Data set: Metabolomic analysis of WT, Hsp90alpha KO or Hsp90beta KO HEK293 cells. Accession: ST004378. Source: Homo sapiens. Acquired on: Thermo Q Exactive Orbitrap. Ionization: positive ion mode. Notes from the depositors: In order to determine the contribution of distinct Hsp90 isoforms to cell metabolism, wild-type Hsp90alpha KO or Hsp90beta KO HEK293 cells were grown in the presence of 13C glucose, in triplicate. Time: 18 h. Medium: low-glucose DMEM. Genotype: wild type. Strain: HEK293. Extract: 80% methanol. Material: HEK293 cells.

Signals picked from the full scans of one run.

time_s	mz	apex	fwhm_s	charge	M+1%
580	609.792	8.7e4	5	-	-
580	105.344	4.1e4	5	-	-
580	995.518	2.7e4	7	-	-
581	417.200	1.8e5	14	-	-
581	743.870	1.6e5	8	-	-
581	190.130	1.5e5	13	-	-
581	732.878	1.2e5	10	2	76
581	678.836	9.1e4	10	-	-
581	551.220	9.0e4	6	-	-
581	473.195	5.6e4	8	-	-
581	940.975	4.4e4	10	-	-
581	94.833	3.9e4	6	-	-
581	113.107	3.8e4	7	-	-
582	132.086	3.5e5	24	-	-
582	675.325	1.5e5	7	-	-
582	104.284	3.3e4	8	-	-
583	79.178	2.6e5	14	-	-
583	420.150	1.5e5	10	-	-
583	131.084	1.4e5	18	-	-
583	522.274	1.3e5	7	-	-
583	137.071	1.1e5	41	-	-
583	544.257	9.0e4	11	-	-
583	115.050	8.5e4	7	-	-
583	404.173	3.8e4	10	-	-
585	72.055	2.1e5	16	-	-
585	426.168	9.8e4	7	-	-
585	364.117	4.9e4	18	-	-
585	163.071	4.4e4	11	-	-
586	168.077	1.8e5	17	-	-
586	408.140	1.0e5	8	-	-
586	430.122	8.4e4	5	-	-
586	574.461	5.2e4	5	-	-
587	120.061	3.7e5	6	-	-
587	343.164	3.6e5	23	-	-
587	295.098	1.8e5	10	-	-
587	272.017	1.5e5	20	-	-
587	462.179	1.4e5	7	-	-
587	113.071	5.5e4	34	-	-
587	212.185	5.4e4	10	-	-
587	73.515	5.0e4	5	-	-
587	97.039	3.0e4	5	-	-
588	126.055	2.5e5	122	-	-
588	72.055	1.8e5	5	-	-
588	287.028	9.5e4	11	-	-
588	350.153	9.3e4	10	-	-
588	128.107	7.0e4	8	-	-
588	100.483	6.0e4	12	-	-
588	303.543	5.4e4	5	-	-
588	98.060	3.6e4	18	-	-
589	113.215	2.5e5	10	-	-
589	309.128	1.7e5	8	-	-
589	331.110	1.5e5	10	-	-
589	143.081	1.2e5	19	-	-
589	109.621	1.1e5	7	-	-
589	173.030	9.4e4	6	-	-
589	261.093	5.0e4	8	-	-
591	131.082	3.4e5	14	-	-
591	380.151	3.0e5	10	1	15
591	121.062	2.1e5	13	-	-
591	284.135	2.0e5	8	-	-
591	79.029	2.0e5	36	-	-
591	367.065	1.6e5	7	-	-
591	136.089	1.4e5	63	-	-
591	140.739	1.2e5	7	-	-
591	82.052	1.2e5	5	-	-
591	128.070	1.1e5	25	-	-
591	304.248	4.2e4	16	-	-
591	277.070	4.0e4	7	-	-
592	120.061	3.3e5	12	-	-
592	230.045	2.7e5	11	-	-
592	318.097	2.1e5	12	-	-
592	103.633	1.8e5	7	-	-
592	174.063	1.7e5	7	-	-
592	194.033	1.7e5	7	-	-
592	120.071	1.7e5	12	-	-
592	124.189	1.5e5	8	-	-
592	305.069	1.4e5	8	-	-
592	214.067	1.3e5	7	-	-
592	274.071	1.2e5	6	-	-
592	204.098	1.2e5	8	-	-
592	299.052	1.1e5	7	-	-
592	170.092	9.7e4	22	-	-
592	331.054	9.7e4	6	-	-
592	124.039	7.9e4	11	-	-
592	162.210	7.5e4	6	-	-
592	120.056	6.6e4	16	-	-
592	125.107	6.6e4	14	-	-
592	251.185	4.1e4	20	-	-
592	372.136	3.6e4	7	-	-
593	234.077	2.4e5	13	-	-
593	226.080	1.7e5	8	-	-
593	311.146	1.5e5	12	-	-
593	333.128	1.0e5	7	-	-
593	116.143	9.8e4	26	-	-
593	120.073	8.3e4	10	-	-
593	187.265	7.9e4	7	-	-
593	124.076	7.3e4	5	-	-
593	259.060	6.8e4	13	-	-
593	117.102	5.9e4	26	-	-
593	188.035	4.2e4	6	-	-
